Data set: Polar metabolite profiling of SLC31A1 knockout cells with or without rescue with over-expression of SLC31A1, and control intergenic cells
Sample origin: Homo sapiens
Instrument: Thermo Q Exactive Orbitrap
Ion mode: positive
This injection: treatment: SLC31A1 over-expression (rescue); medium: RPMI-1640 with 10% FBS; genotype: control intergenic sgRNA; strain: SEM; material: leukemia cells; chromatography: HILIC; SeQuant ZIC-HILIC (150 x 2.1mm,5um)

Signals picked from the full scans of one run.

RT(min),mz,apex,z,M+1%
3.01,181.108,3.7e6,-,-
3.01,115.087,3.7e6,-,-
3.01,169.108,3.6e6,-,-
3.01,138.066,3.5e6,-,-
3.04,83.060,4.9e7,1,4
3.07,123.055,2.8e7,1,6
3.15,144.982,1.1e7,-,-
3.15,97.040,7.0e6,1,5
3.15,146.980,4.7e6,1,5
3.17,141.066,9.4e6,1,6
3.17,417.021,8.2e6,1,19
3.20,97.076,9.0e6,1,6
3.20,136.087,8.6e6,-,-
3.25,85.076,4.3e6,-,-
3.28,98.071,7.3e6,-,-
3.28,101.071,5.4e6,-,-
3.31,113.071,6.9e7,1,6
3.31,130.086,4.0e6,1,6
3.31,148.097,3.6e6,1,9
3.33,187.071,4.3e6,1,7
3.36,127.039,1.5e7,-,-
3.41,311.074,1.6e7,1,12
3.41,85.076,1.5e7,-,-
3.41,103.087,6.6e6,-,-
3.47,98.071,5.7e6,-,-
3.49,289.092,2.7e7,1,13
3.49,127.039,2.0e7,1,6
3.54,185.092,2.2e7,1,8
3.54,85.076,1.2e7,-,-
3.54,171.113,6.4e6,1,9
3.54,103.087,5.1e6,-,-
3.57,127.087,6.1e6,-,-
3.60,199.080,8.9e6,1,6
3.62,232.154,2.9e7,1,11
3.62,127.050,8.9e6,1,6
3.65,85.076,5.5e6,-,-
3.68,145.072,1.9e7,1,4
3.68,466.908,1.5e7,1,17
3.70,99.055,2.6e7,-,-
3.70,95.060,5.8e6,1,6
